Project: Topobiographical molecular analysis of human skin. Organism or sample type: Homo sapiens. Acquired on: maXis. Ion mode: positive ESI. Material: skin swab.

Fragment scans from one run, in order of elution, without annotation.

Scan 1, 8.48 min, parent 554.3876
| m/z | rel. int. |
|---|---|
| 551.404 | 100 |
| 550.903 | 75 |
| 551.906 | 71 |
| 554.382 | 63 |
| 552.406 | 32 |
| 214.152 | 28 |
| 542.893 | 24 |
| 173.153 | 17 |
| 542.393 | 16 |
| 543.395 | 13 |
| 301.216 | 13 |
| 243.174 | 11 |
| 115.110 | 9 |
| 543.893 | 9 |
| 185.134 | 9 |
| 429.288 | 8 |
| 330.735 | 8 |
| 369.257 | 7 |
| 496.818 | 6 |
| 371.227 | 6 |
| 387.269 | 5 |
| 504.358 | 5 |

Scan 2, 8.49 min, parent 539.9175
| m/z | rel. int. |
|---|---|
| 173.152 | 100 |
| 539.911 | 87 |
| 269.717 | 50 |
| 231.194 | 47 |
| 115.110 | 42 |
| 298.737 | 33 |
| 214.154 | 33 |
| 117.088 | 26 |
| 289.235 | 24 |
| 175.133 | 22 |
| 243.176 | 19 |
| 270.222 | 15 |
| 356.781 | 15 |
| 233.174 | 14 |
| 176.134 | 14 |
| 272.196 | 13 |
| 174.153 | 13 |
| 299.734 | 13 |
| 301.213 | 12 |
| 405.317 | 12 |
| 232.187 | 11 |
| 347.281 | 10 |

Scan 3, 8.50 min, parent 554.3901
| m/z | rel. int. |
|---|---|
| 551.404 | 100 |
| 550.903 | 66 |
| 551.905 | 64 |
| 554.383 | 48 |
| 542.891 | 34 |
| 542.388 | 23 |
| 115.111 | 15 |
| 214.158 | 12 |
| 552.406 | 11 |
| 543.390 | 10 |
| 243.174 | 9 |
| 272.205 | 9 |
| 301.216 | 9 |
| 543.897 | 9 |
| 185.133 | 8 |
| 173.152 | 7 |
| 231.196 | 6 |
| 174.154 | 6 |
| 255.157 | 6 |
| 371.235 | 6 |
| 544.708 | 4 |
| 371.096 | 4 |

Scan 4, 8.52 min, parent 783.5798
| m/z | rel. int. |
|---|---|
| 780.598 | 100 |
| 781.095 | 84 |
| 783.577 | 67 |
| 781.601 | 42 |
| 173.153 | 32 |
| 115.112 | 15 |
| 781.327 | 12 |
| 772.583 | 10 |
| 781.005 | 10 |
| 771.831 | 10 |
| 173.196 | 9 |
| 117.094 | 9 |
| 174.142 | 9 |
| 178.129 | 9 |
| 529.847 | 8 |
| 624.434 | 8 |
| 780.432 | 8 |
| 715.551 | 8 |
| 289.228 | 8 |
| 351.224 | 8 |
| 501.884 | 8 |
| 645.706 | 8 |

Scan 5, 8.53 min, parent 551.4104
| m/z | rel. int. |
|---|---|
| 551.403 | 100 |
| 548.926 | 70 |
| 539.909 | 59 |
| 540.413 | 50 |
| 548.425 | 39 |
| 542.388 | 36 |
| 173.151 | 32 |
| 549.431 | 28 |
| 540.914 | 24 |
| 272.196 | 21 |
| 542.896 | 18 |
| 243.174 | 17 |
| 231.193 | 17 |
| 115.110 | 16 |
| 269.716 | 16 |
| 214.153 | 12 |
| 233.172 | 10 |
| 270.220 | 9 |
| 543.390 | 9 |
| 541.419 | 8 |
| 175.132 | 8 |
| 117.092 | 7 |

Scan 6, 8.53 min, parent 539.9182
| m/z | rel. int. |
|---|---|
| 539.913 | 100 |
| 173.152 | 72 |
| 115.109 | 40 |
| 272.198 | 26 |
| 269.715 | 23 |
| 299.240 | 20 |
| 231.195 | 20 |
| 270.221 | 19 |
| 115.074 | 16 |
| 347.277 | 16 |
| 405.317 | 16 |
| 243.172 | 15 |
| 175.126 | 13 |
| 241.201 | 12 |
| 233.174 | 12 |
| 301.715 | 12 |
| 117.090 | 11 |
| 214.154 | 10 |
| 174.156 | 10 |
| 289.237 | 10 |
| 291.243 | 10 |
| 363.267 | 9 |

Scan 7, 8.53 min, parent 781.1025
| m/z | rel. int. |
|---|---|
| 781.096 | 100 |
| 173.155 | 13 |
| 115.111 | 13 |
| 289.239 | 12 |
| 299.244 | 11 |
| 337.101 | 10 |
| 779.509 | 10 |
| 255.233 | 9 |
| 145.117 | 6 |
| 664.017 | 6 |
| 291.211 | 6 |
| 292.299 | 6 |
| 754.055 | 6 |
| 115.069 | 6 |
| 175.125 | 6 |
| 145.966 | 5 |
| 176.137 | 5 |
| 231.197 | 5 |
| 551.457 | 5 |
| 255.088 | 5 |
| 327.757 | 5 |
| 724.770 | 5 |

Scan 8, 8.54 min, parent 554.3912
| m/z | rel. int. |
|---|---|
| 551.405 | 100 |
| 550.906 | 93 |
| 551.908 | 39 |
| 552.412 | 30 |
| 272.196 | 24 |
| 214.156 | 22 |
| 542.392 | 21 |
| 542.889 | 19 |
| 173.153 | 17 |
| 543.898 | 16 |
| 543.396 | 15 |
| 115.112 | 11 |
| 174.155 | 10 |
| 272.701 | 10 |
| 243.180 | 9 |
| 301.222 | 9 |
| 296.300 | 8 |
| 544.408 | 8 |
| 302.195 | 8 |
| 310.722 | 8 |
| 548.036 | 8 |
| 550.412 | 8 |

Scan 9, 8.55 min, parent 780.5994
| m/z | rel. int. |
|---|---|
| 780.592 | 100 |
| 173.151 | 7 |
| 772.082 | 6 |
| 233.171 | 6 |
| 115.111 | 5 |
| 117.088 | 5 |
| 108.087 | 5 |
| 778.591 | 4 |
| 265.742 | 3 |
| 772.578 | 3 |
| 176.137 | 3 |
| 215.971 | 3 |
| 118.093 | 3 |
| 290.212 | 3 |
| 596.474 | 2 |
| 774.169 | 2 |
| 174.158 | 2 |
| 346.778 | 2 |
| 485.359 | 2 |
| 775.558 | 2 |
| 357.278 | 2 |
| 396.262 | 2 |

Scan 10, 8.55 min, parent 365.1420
| m/z | rel. int. |
|---|---|
| 365.135 | 100 |

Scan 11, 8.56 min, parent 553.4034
| m/z | rel. int. |
|---|---|
| 550.902 | 100 |
| 551.405 | 50 |
| 542.388 | 32 |
| 542.895 | 27 |
| 173.151 | 12 |
| 214.155 | 12 |
| 301.217 | 11 |
| 551.619 | 11 |
| 543.390 | 7 |
| 273.198 | 7 |
| 551.815 | 6 |
| 117.088 | 6 |
| 231.192 | 6 |
| 272.198 | 6 |
| 311.212 | 6 |
| 185.130 | 5 |
| 243.181 | 5 |
| 551.349 | 5 |
| 427.307 | 5 |
| 541.294 | 5 |
| 115.109 | 5 |
| 174.160 | 5 |

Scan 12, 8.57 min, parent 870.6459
| m/z | rel. int. |
|---|---|
| 868.160 | 100 |
| 867.658 | 81 |
| 868.660 | 75 |
| 870.634 | 50 |
| 173.153 | 16 |
| 174.160 | 8 |
| 115.111 | 7 |
| 117.090 | 6 |
| 867.861 | 6 |
| 231.193 | 5 |
| 175.130 | 5 |
| 347.275 | 4 |
| 859.644 | 4 |
| 233.171 | 4 |
| 869.053 | 4 |
| 797.528 | 3 |
| 337.098 | 3 |
| 388.276 | 3 |
| 868.549 | 3 |
| 860.138 | 3 |
| 487.318 | 3 |
| 852.628 | 3 |

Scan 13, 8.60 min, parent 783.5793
| m/z | rel. int. |
|---|---|
| 783.570 | 100 |
| 780.593 | 99 |
| 781.093 | 96 |
| 781.594 | 69 |
| 115.110 | 10 |
| 173.154 | 10 |
| 117.091 | 8 |
| 231.197 | 7 |
| 175.131 | 5 |
| 233.173 | 5 |
| 289.234 | 4 |
| 781.299 | 4 |
| 780.793 | 4 |
| 372.236 | 4 |
| 772.073 | 4 |
| 772.584 | 3 |
| 174.158 | 3 |
| 775.059 | 3 |
| 291.214 | 3 |
| 429.278 | 3 |
| 773.586 | 3 |
| 780.216 | 3 |

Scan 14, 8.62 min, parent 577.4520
| m/z | rel. int. |
|---|---|
| 577.447 | 100 |
| 568.932 | 58 |
| 173.153 | 29 |
| 569.437 | 28 |
| 569.940 | 27 |
| 289.240 | 23 |
| 359.946 | 22 |
| 347.274 | 21 |
| 388.280 | 19 |
| 269.715 | 16 |
| 571.408 | 15 |
| 356.779 | 14 |
| 570.443 | 14 |
| 231.190 | 14 |
| 281.176 | 14 |
| 417.300 | 13 |
| 270.707 | 13 |
| 328.211 | 12 |
| 241.190 | 12 |
| 327.755 | 11 |
| 415.815 | 11 |
| 298.735 | 11 |

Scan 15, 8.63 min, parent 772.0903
| m/z | rel. int. |
|---|---|
| 173.153 | 100 |
| 115.111 | 57 |
| 231.195 | 37 |
| 385.795 | 34 |
| 327.758 | 31 |
| 249.204 | 25 |
| 330.238 | 25 |
| 289.241 | 24 |
| 301.720 | 24 |
| 233.171 | 23 |
| 336.777 | 23 |
| 582.414 | 23 |
| 423.823 | 22 |
| 328.268 | 21 |
| 214.159 | 20 |
| 232.202 | 20 |
| 339.739 | 20 |
| 373.129 | 20 |
| 174.153 | 19 |
| 272.198 | 19 |
| 768.845 | 19 |
| 241.196 | 18 |

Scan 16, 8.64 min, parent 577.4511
| m/z | rel. int. |
|---|---|
| 577.445 | 100 |
| 568.932 | 51 |
| 569.434 | 32 |
| 571.405 | 17 |
| 173.151 | 13 |
| 569.936 | 13 |
| 269.719 | 11 |
| 117.090 | 9 |
| 571.911 | 9 |
| 298.745 | 7 |
| 231.197 | 6 |
| 214.152 | 6 |
| 115.111 | 6 |
| 301.213 | 5 |
| 299.243 | 5 |
| 289.231 | 4 |
| 570.954 | 4 |
| 572.419 | 4 |
| 327.762 | 4 |
| 270.220 | 4 |
| 414.823 | 4 |
| 99.076 | 4 |

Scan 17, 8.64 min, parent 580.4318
| m/z | rel. int. |
|---|---|
| 577.947 | 100 |
| 580.426 | 96 |
| 577.445 | 74 |
| 578.449 | 37 |
| 568.936 | 32 |
| 569.436 | 27 |
| 571.413 | 21 |
| 231.196 | 19 |
| 173.153 | 17 |
| 569.934 | 17 |
| 214.152 | 13 |
| 578.765 | 13 |
| 327.760 | 12 |
| 269.718 | 12 |
| 243.178 | 11 |
| 571.914 | 10 |
| 251.175 | 9 |
| 299.236 | 9 |
| 572.417 | 8 |
| 298.738 | 8 |
| 115.108 | 8 |
| 117.090 | 8 |

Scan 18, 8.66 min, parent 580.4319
| m/z | rel. int. |
|---|---|
| 580.428 | 100 |
| 577.447 | 65 |
| 577.950 | 64 |
| 569.435 | 35 |
| 568.933 | 35 |
| 578.451 | 31 |
| 173.152 | 26 |
| 569.938 | 17 |
| 115.110 | 16 |
| 571.915 | 15 |
| 571.410 | 14 |
| 117.090 | 12 |
| 269.717 | 12 |
| 233.173 | 11 |
| 231.192 | 10 |
| 299.238 | 10 |
| 298.738 | 10 |
| 243.172 | 10 |
| 570.437 | 9 |
| 272.195 | 7 |
| 214.155 | 6 |
| 289.234 | 6 |

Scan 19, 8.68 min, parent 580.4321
| m/z | rel. int. |
|---|---|
| 577.951 | 100 |
| 580.425 | 97 |
| 577.446 | 86 |
| 578.448 | 44 |
| 569.437 | 43 |
| 568.933 | 40 |
| 571.408 | 34 |
| 569.937 | 30 |
| 173.152 | 29 |
| 231.193 | 26 |
| 571.912 | 22 |
| 115.111 | 21 |
| 269.716 | 15 |
| 233.173 | 13 |
| 572.410 | 10 |
| 570.439 | 9 |
| 117.090 | 9 |
| 289.235 | 9 |
| 214.152 | 8 |
| 327.759 | 8 |
| 298.738 | 8 |
| 174.156 | 7 |

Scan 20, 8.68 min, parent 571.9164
| m/z | rel. int. |
|---|---|
| 173.153 | 100 |
| 569.435 | 74 |
| 568.932 | 61 |
| 115.110 | 48 |
| 175.130 | 43 |
| 269.717 | 39 |
| 231.193 | 37 |
| 270.221 | 37 |
| 117.090 | 34 |
| 347.275 | 30 |
| 272.191 | 29 |
| 214.154 | 25 |
| 289.234 | 25 |
| 233.173 | 24 |
| 298.742 | 24 |
| 569.932 | 24 |
| 571.911 | 22 |
| 291.221 | 22 |
| 301.214 | 21 |
| 330.238 | 16 |
| 463.373 | 16 |
| 561.400 | 15 |

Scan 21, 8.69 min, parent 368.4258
| m/z | rel. int. |
|---|---|
| 368.423 | 100 |
| 366.139 | 33 |
| 197.970 | 8 |
| 227.169 | 8 |
| 184.892 | 7 |
| 342.239 | 7 |
| 217.077 | 6 |
| 243.210 | 6 |

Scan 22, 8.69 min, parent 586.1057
| m/z | rel. int. |
|---|---|
| 582.902 | 100 |
| 583.405 | 77 |
| 582.405 | 34 |
| 586.103 | 19 |
| 580.416 | 17 |
| 579.106 | 16 |
| 583.902 | 15 |
| 579.438 | 14 |
| 173.152 | 12 |
| 580.753 | 12 |
| 419.981 | 12 |
| 581.424 | 12 |
| 584.411 | 12 |
| 231.191 | 10 |
| 269.711 | 9 |
| 233.174 | 8 |
| 289.239 | 8 |
| 429.284 | 8 |
| 581.090 | 7 |
| 117.092 | 7 |
| 214.161 | 7 |
| 322.905 | 7 |

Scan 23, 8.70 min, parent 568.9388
| m/z | rel. int. |
|---|---|
| 568.933 | 100 |
| 173.152 | 84 |
| 115.111 | 46 |
| 269.717 | 36 |
| 298.737 | 34 |
| 214.154 | 33 |
| 117.092 | 33 |
| 231.194 | 26 |
| 299.237 | 22 |
| 175.133 | 21 |
| 270.222 | 20 |
| 233.175 | 19 |
| 289.234 | 18 |
| 272.194 | 15 |
| 272.697 | 15 |
| 241.196 | 15 |
| 327.758 | 14 |
| 347.274 | 14 |
| 463.361 | 13 |
| 232.194 | 11 |
| 243.173 | 11 |
| 328.262 | 10 |

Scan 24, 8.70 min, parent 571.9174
| m/z | rel. int. |
|---|---|
| 569.435 | 100 |
| 173.152 | 78 |
| 568.933 | 67 |
| 298.737 | 54 |
| 569.936 | 49 |
| 231.194 | 36 |
| 272.196 | 32 |
| 571.912 | 31 |
| 299.236 | 31 |
| 115.111 | 30 |
| 270.217 | 28 |
| 243.174 | 26 |
| 289.236 | 25 |
| 347.280 | 24 |
| 543.378 | 22 |
| 233.174 | 20 |
| 328.253 | 20 |
| 175.131 | 20 |
| 512.383 | 19 |
| 429.271 | 19 |
| 215.146 | 17 |
| 241.200 | 17 |

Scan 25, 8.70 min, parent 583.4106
| m/z | rel. int. |
|---|---|
| 580.427 | 100 |
| 579.924 | 79 |
| 580.928 | 57 |
| 583.405 | 45 |
| 581.429 | 29 |
| 571.912 | 15 |
| 272.199 | 15 |
| 214.155 | 13 |
| 571.409 | 13 |
| 572.412 | 12 |
| 243.175 | 10 |
| 173.152 | 10 |
| 231.193 | 9 |
| 269.721 | 8 |
| 301.717 | 7 |
| 115.111 | 7 |
| 301.222 | 6 |
| 573.421 | 6 |
| 311.214 | 5 |
| 581.078 | 5 |
| 579.442 | 5 |
| 330.731 | 4 |

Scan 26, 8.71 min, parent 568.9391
| m/z | rel. int. |
|---|---|
| 568.933 | 100 |
| 173.152 | 59 |
| 269.718 | 46 |
| 115.110 | 44 |
| 298.740 | 33 |
| 231.194 | 27 |
| 301.217 | 20 |
| 233.175 | 17 |
| 299.243 | 16 |
| 270.226 | 13 |
| 327.760 | 13 |
| 328.265 | 13 |
| 289.234 | 12 |
| 214.156 | 12 |
| 405.321 | 12 |
| 175.131 | 12 |
| 250.199 | 12 |
| 243.173 | 11 |
| 272.191 | 11 |
| 386.309 | 11 |
| 291.212 | 10 |
| 330.243 | 10 |

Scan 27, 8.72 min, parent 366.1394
| m/z | rel. int. |
|---|---|
| 366.137 | 100 |
| 129.989 | 10 |
| 228.087 | 10 |
| 229.048 | 9 |
| 166.088 | 9 |
| 319.276 | 8 |

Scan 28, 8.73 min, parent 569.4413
| m/z | rel. int. |
|---|---|
| 173.153 | 100 |
| 569.435 | 66 |
| 117.090 | 47 |
| 231.194 | 39 |
| 233.174 | 38 |
| 115.111 | 36 |
| 269.717 | 28 |
| 298.743 | 22 |
| 241.198 | 21 |
| 214.153 | 19 |
| 301.218 | 18 |
| 243.176 | 18 |
| 174.158 | 15 |
| 424.324 | 13 |
| 405.319 | 13 |
| 159.141 | 13 |
| 250.211 | 12 |
| 327.767 | 12 |
| 232.192 | 11 |
| 289.234 | 11 |
| 262.192 | 10 |
| 442.361 | 10 |

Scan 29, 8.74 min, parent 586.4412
| m/z | rel. int. |
|---|---|
| 582.902 | 100 |
| 583.406 | 83 |
| 586.433 | 73 |
| 580.426 | 58 |
| 579.101 | 46 |
| 580.758 | 42 |
| 584.779 | 41 |
| 582.410 | 39 |
| 579.777 | 37 |
| 581.094 | 35 |
| 584.442 | 33 |
| 582.076 | 31 |
| 115.110 | 29 |
| 579.446 | 27 |
| 173.152 | 25 |
| 578.775 | 25 |
| 330.241 | 25 |
| 583.903 | 24 |
| 564.366 | 23 |
| 584.359 | 20 |
| 321.256 | 18 |
| 117.089 | 18 |

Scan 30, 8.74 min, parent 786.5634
| m/z | rel. int. |
|---|---|
| 783.573 | 100 |
| 783.070 | 65 |
| 784.075 | 62 |
| 786.552 | 25 |
| 784.575 | 21 |
| 173.152 | 8 |
| 115.111 | 5 |
| 782.593 | 5 |
| 369.259 | 4 |
| 301.218 | 3 |
| 289.239 | 3 |
| 231.191 | 3 |
| 117.091 | 3 |
| 311.219 | 3 |
| 784.235 | 2 |
| 272.196 | 2 |
| 783.918 | 2 |
| 429.278 | 2 |
